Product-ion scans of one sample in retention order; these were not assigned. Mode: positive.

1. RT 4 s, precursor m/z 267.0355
73.0475: 875
88.9576: 116
91.0579: 999
201.9116: 95
223.0844: 249
227.0216: 91
229.0026: 428
252.9832: 252
265.0186: 208
267.0326: 236

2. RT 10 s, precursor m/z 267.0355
51.9156: 92
73.0474: 999
83.0456: 80
91.0579: 957
223.0939: 144
229.0014: 367
250.9665: 114
252.9837: 161
265.0202: 216
267.0326: 224

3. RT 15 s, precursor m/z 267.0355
58.9192: 109
73.0475: 999
91.0580: 915
229.0020: 309
252.9827: 194
267.0326: 236

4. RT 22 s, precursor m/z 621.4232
59.9371: 37
74.0971: 999
147.1858: 98
183.1625: 549
185.1591: 114
218.2388: 294
249.9694: 46
303.3277: 81
317.0537: 56

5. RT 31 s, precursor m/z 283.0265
186.0614: 53
187.0628: 54
190.9888: 126
191.9898: 33
200.9728: 71
218.9837: 999
219.9847: 180
232.0152: 177
241.9994: 30
259.9648: 58
260.0103: 126

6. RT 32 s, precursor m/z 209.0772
140.0558: 55
158.0663: 461
162.9938: 192
168.0507: 66
176.0768: 311
180.9601: 41
186.0104: 27
186.0612: 999
204.0717: 246
209.0775: 28

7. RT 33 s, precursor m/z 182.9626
86.9933: 26
98.9782: 74
105.0037: 25
116.9886: 191
126.9728: 34
134.9990: 562
144.9833: 124
153.0095: 336
160.0821: 24
162.9938: 999
172.9781: 101

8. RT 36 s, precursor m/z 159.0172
58.9541: 113
99.9804: 175
117.9908: 765
118.0351: 23
136.0011: 999
136.0455: 28
141.0065: 21
154.0117: 153
159.0171: 38

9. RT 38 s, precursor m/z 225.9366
68.9828: 72
70.9802: 49
80.9485: 34
82.0142: 45
86.9933: 81
88.9906: 50
100.0244: 64
102.0223: 35
105.0035: 63
107.0007: 32
110.0091: 91
112.0061: 32
122.0576: 27
128.0195: 544
129.0207: 39
130.0167: 306
146.0298: 141
148.0274: 91
161.9404: 35
179.9505: 80
184.9107: 52
192.9864: 77
202.9206: 999
220.9312: 793
220.9813: 143
225.9367: 238

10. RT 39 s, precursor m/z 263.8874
55.9544: 21
64.0165: 999
80.9483: 111
82.9454: 43
147.0310: 22
208.9571: 22
240.9533: 24
258.8828: 33

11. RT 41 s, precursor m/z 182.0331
58.9541: 115
99.9803: 217
102.0221: 22
117.9908: 866
136.0011: 999
141.0066: 55
159.0172: 105

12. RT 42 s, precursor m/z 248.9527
68.9828: 47
70.9802: 29
80.9484: 56
82.0144: 27
82.9454: 26
86.9932: 63
88.9908: 25
96.9223: 118
100.0246: 43
102.0220: 26
105.0037: 29
110.0090: 83
112.0065: 46
128.0195: 506
129.0205: 42
130.0167: 277
146.0298: 130
148.0272: 68
184.9098: 60
201.9241: 35
202.9206: 999
211.9529: 102
219.9350: 26
220.9313: 693
225.9366: 409
238.9416: 62
243.9475: 215

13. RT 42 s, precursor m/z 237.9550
68.9828: 85
80.9484: 331
82.0143: 39
82.9455: 325
84.9602: 46
86.9933: 102
100.0247: 40
105.0038: 62
110.0090: 89
117.9908: 122
118.9917: 117
119.9880: 100
120.9887: 44
128.0195: 603
130.0167: 105
136.0012: 127
137.0019: 113
137.9984: 96
138.9994: 56
146.0298: 168
182.9129: 52
191.9894: 40
200.9233: 999
214.9039: 51
214.9456: 39
218.9338: 778
223.9392: 266
232.9222: 105

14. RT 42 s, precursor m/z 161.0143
60.9512: 118
72.0814: 28
101.9775: 188
119.9878: 753
137.9982: 999
143.0035: 23
156.0087: 101
161.0142: 48

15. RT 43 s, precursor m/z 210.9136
80.9481: 233
82.9454: 999
86.9933: 102
105.0035: 114
128.0194: 303
146.0294: 117
160.0639: 439
178.0748: 367
182.9568: 500
185.9853: 127
188.0587: 921
206.0705: 136

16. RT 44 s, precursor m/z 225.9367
68.9830: 94
70.9803: 36
80.9482: 34
82.0142: 42
86.9933: 91
88.9907: 41
100.0246: 61
105.0036: 62
110.0091: 108
112.0064: 49
117.9907: 115
122.0580: 32
128.0195: 602
129.0202: 52
130.0167: 310
136.0010: 145
146.0297: 169
148.0270: 72
161.9400: 68
179.9512: 100
182.9571: 33
184.9108: 54
192.9865: 40
202.9207: 999
211.9530: 54
220.9313: 816
220.9813: 124
225.9367: 249

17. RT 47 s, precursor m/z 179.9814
58.9988: 20
82.0144: 300
100.0248: 999
118.0352: 507
121.0887: 21
156.9646: 29
174.9757: 45
179.9812: 314

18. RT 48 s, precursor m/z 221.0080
64.0165: 35
73.0475: 72
80.0873: 23
80.9484: 129
82.0143: 149
83.0865: 22
91.0581: 126
97.1184: 24
98.0968: 76
100.0248: 435
118.0349: 153
124.8978: 34
124.9380: 22
129.9820: 24
133.1020: 35
136.0459: 46
147.1160: 22
179.9812: 473
197.9918: 999
202.9964: 37
216.0032: 72

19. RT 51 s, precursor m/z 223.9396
68.9828: 83
82.0143: 76
86.9932: 103
100.0247: 98
105.0033: 88
108.0807: 45
110.0088: 74
128.0194: 794
130.0169: 118
146.0298: 221
150.0914: 42
155.9749: 175
156.9822: 51
162.0912: 48
164.0701: 63
177.9562: 97
178.0852: 52
180.1020: 64
180.1381: 72
190.9881: 142
200.9233: 999
200.9721: 107
206.0814: 148
206.1176: 102
206.1534: 72
218.9338: 829
218.9833: 339
223.9392: 252

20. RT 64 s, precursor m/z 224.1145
110.0093: 22
110.0967: 39
128.0194: 107
146.0301: 31
150.0917: 21
152.0710: 22
155.9747: 97
156.9827: 24
159.9468: 17
162.0915: 24
164.1071: 21
177.9569: 67
178.0865: 37
178.1225: 18
180.1029: 17
181.0719: 17
190.9883: 23
191.0809: 18
200.9235: 128
200.9722: 49
206.0813: 65
206.1182: 29
206.1535: 21
209.0909: 720
218.9341: 99
218.9832: 55
222.0521: 22
224.1116: 999

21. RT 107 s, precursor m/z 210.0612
91.0545: 25
119.0855: 61
136.0757: 40
138.0915: 22
143.0553: 110
148.0760: 21
150.0546: 27
150.0911: 75
151.1116: 31
161.0658: 169
164.0706: 39
164.1064: 69
166.0713: 76
169.0342: 47
178.0862: 236
182.0812: 37
184.0822: 115
187.0451: 508
192.0655: 47
192.1011: 130
205.0556: 999
210.0573: 116

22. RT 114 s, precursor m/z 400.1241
57.0707: 55
74.0971: 999
127.0384: 64
182.0806: 59
222.2492: 154

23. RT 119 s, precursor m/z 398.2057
74.0970: 75
190.0479: 78
208.0586: 297
218.8524: 30
267.1553: 257
285.1222: 217
285.1660: 444
303.1320: 999
326.1469: 25

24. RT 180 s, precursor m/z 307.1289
110.0606: 431
113.0602: 377
124.0754: 182
131.0857: 225
140.0704: 254
143.0851: 197
145.1012: 235
147.0803: 175
159.0801: 262
159.1164: 192
161.0959: 193
171.0801: 179
171.1166: 170
173.0962: 319
180.1380: 230
187.0750: 269
187.1120: 202
189.0904: 167
197.0955: 171
201.0908: 316
215.1054: 359
219.2158: 284
243.1017: 285
247.0974: 163
261.1170: 343
279.1343: 170
289.1147: 340
307.1259: 999

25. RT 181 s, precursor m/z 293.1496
119.0859: 153
124.0759: 162
131.0857: 219
133.1014: 204
145.1012: 224
147.0807: 153
157.1015: 140
159.0800: 227
159.1172: 142
161.0963: 181
173.0957: 294
175.1123: 133
185.0966: 130
187.0758: 213
187.1119: 157
201.0908: 323
205.0857: 154
219.1021: 184
220.7490: 148
229.0869: 196
229.1238: 141
247.0981: 184
247.1392: 170
248.1282: 216
265.1548: 186
275.0995: 175
275.1369: 240
293.1487: 999

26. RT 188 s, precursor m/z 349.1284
69.0342: 430
74.0970: 897
143.0856: 452
145.1009: 505
157.1012: 767
159.0802: 621
171.1163: 407
173.0968: 749
185.0959: 491
187.0748: 459
187.1113: 472
197.0953: 608
199.0752: 413
201.0905: 608
211.1111: 623
213.0915: 425
213.1273: 414
215.1068: 704
229.0854: 546
229.1218: 578
239.1058: 478
241.1222: 408
243.1005: 700
257.1169: 744
285.1125: 776
289.1126: 408
303.1246: 963
331.1227: 999

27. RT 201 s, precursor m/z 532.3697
55.9623: 29
57.0706: 102
74.0971: 999
89.0603: 48
120.0532: 30
303.3365: 52
385.0989: 35
401.1224: 38

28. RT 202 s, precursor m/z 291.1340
81.0704: 43
105.0701: 54
122.0602: 53
124.0759: 999
136.0753: 82
145.1012: 56
157.1012: 71
159.0804: 51
161.0955: 56
168.0658: 82
171.0803: 59
171.1171: 52
173.0962: 71
185.0959: 65
199.1121: 89
202.1221: 62
203.1068: 69
217.0854: 43
227.1069: 60
228.1016: 45
229.1328: 45
231.1023: 51
245.0805: 46
245.1290: 912
246.1118: 92
247.1435: 68
273.1174: 79
291.1325: 602

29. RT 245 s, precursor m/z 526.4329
83.0861: 33
100.1125: 388
111.0446: 24
128.0709: 37
139.0868: 37
182.1541: 93
209.1649: 325
210.1489: 317
226.1915: 118
227.1754: 22
228.1594: 26
326.2804: 69
336.2278: 104
435.3331: 353
453.3435: 999

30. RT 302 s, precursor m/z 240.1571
83.9915: 53
160.1482: 53
212.1100: 80
216.0630: 54
240.1568: 999

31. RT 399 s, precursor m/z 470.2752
57.0706: 115
74.0971: 999
90.0343: 35
94.0418: 45
150.0295: 32
216.9377: 90
220.9456: 70
230.9411: 295

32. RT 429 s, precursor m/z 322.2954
54.0790: 24
57.0707: 100
74.0971: 999
176.1158: 25
190.1230: 53
218.1180: 104
218.1796: 168
299.0620: 53

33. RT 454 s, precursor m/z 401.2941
57.0705: 49
74.0971: 999
105.0708: 39
131.0862: 40
133.1010: 43
145.1006: 45
159.0791: 30
159.1163: 37
171.1162: 31
183.1628: 111
185.1340: 34
187.1470: 29
201.0904: 36
295.1698: 43
303.3377: 43

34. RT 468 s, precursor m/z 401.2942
57.0705: 50
74.0971: 999
107.0860: 39
119.0859: 41
131.0860: 40
145.1017: 49
147.1844: 42
159.0805: 48
159.1180: 36
183.1622: 107
217.8322: 249
221.1314: 32
225.1277: 40
239.9345: 39
267.1368: 32
295.1710: 34
303.3459: 42
309.1488: 45
316.0029: 38
327.1623: 37
350.2777: 38

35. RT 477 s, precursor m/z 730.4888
74.0970: 999
89.9048: 41
125.0326: 48
147.1853: 123
163.0770: 46
183.1621: 841
185.1595: 149
222.0063: 89
483.5711: 44
533.7830: 45

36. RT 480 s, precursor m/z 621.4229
74.0970: 999
75.1004: 45
142.9703: 36
147.1853: 65
183.1623: 412
185.1598: 105
221.8402: 47
221.8616: 67
388.6695: 35

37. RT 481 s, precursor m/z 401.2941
57.0705: 36
71.8797: 32
74.0971: 999
75.1001: 39
81.0707: 42
95.0860: 35
119.0859: 33
145.1017: 43
183.1625: 103
212.7798: 29
239.1450: 39
255.7926: 30
263.1415: 31
303.3136: 38
303.3464: 40
382.0539: 35

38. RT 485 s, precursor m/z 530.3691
57.0707: 105
74.0971: 999
97.5361: 26
111.4747: 27
113.7868: 27
116.1816: 28
167.3484: 29
196.4759: 33
219.4783: 133
224.6483: 28
303.3221: 30

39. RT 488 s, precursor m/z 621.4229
74.0971: 999
80.0671: 33
147.1857: 89
183.1625: 431
185.1593: 118
221.9581: 128
621.4176: 146

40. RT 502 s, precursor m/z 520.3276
57.0707: 114
74.0971: 999
75.0429: 35
217.7946: 216
255.8573: 34
303.3262: 54
342.3592: 29
501.2368: 33

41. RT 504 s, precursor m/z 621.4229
74.0971: 999
85.0289: 37
87.8733: 37
129.8524: 42
147.1858: 103
183.1623: 378
185.1588: 92
621.4176: 118

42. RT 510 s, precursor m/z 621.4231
57.8980: 42
74.0971: 999
80.8698: 40
128.1408: 36
133.9894: 35
147.1850: 88
170.9115: 41
183.1629: 439
185.1591: 119
203.8859: 36
218.1241: 151
218.1501: 86
269.3307: 39
303.3352: 51
459.2095: 43
511.2214: 48
609.8472: 41
621.4154: 105

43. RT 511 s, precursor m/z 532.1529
57.0707: 95
74.0971: 999
363.7558: 29
400.9851: 81
402.9631: 85
418.9955: 255
532.1523: 259

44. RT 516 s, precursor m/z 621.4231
50.9610: 35
74.0971: 999
139.0380: 35
147.1861: 67
153.1092: 33
183.1626: 309
185.1593: 41
198.0082: 38
218.1329: 269
222.7570: 34
277.7838: 38
380.9290: 37
385.9239: 40
480.5724: 36

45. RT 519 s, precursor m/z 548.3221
57.0704: 106
74.0971: 999
137.0134: 32

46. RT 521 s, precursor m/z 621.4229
74.0971: 999
147.1855: 80
183.1622: 301
185.1590: 128
230.1729: 39
504.2370: 39
571.2188: 38

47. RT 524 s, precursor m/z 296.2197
217.1944: 458
218.8683: 87
259.2487: 48
296.2196: 999

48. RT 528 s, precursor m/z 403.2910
57.0707: 56
74.0971: 999
75.1002: 39
91.8823: 34
95.0863: 36
129.0694: 32
129.1615: 43
147.1856: 63
183.1625: 87
185.1599: 56
218.1899: 116
218.2159: 115

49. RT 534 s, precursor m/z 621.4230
53.9827: 32
74.0971: 999
147.1854: 119
183.1626: 413
185.1593: 117
491.4967: 38
588.6537: 36

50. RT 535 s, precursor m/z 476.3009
57.0706: 113
74.0970: 999
95.9640: 36
144.8856: 40
210.2211: 38
218.1009: 170
218.1262: 69
303.3360: 53

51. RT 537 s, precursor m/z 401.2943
57.0707: 59
74.0971: 999
121.1017: 30
175.1105: 33
183.1621: 134
303.3393: 50
382.8257: 29

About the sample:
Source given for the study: environmental samples
Instrument: Q Exactive
Material: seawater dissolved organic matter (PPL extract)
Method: LC-MS/MS positive mode, Q Exactive
Setting: shipboard incubation experiment
Study: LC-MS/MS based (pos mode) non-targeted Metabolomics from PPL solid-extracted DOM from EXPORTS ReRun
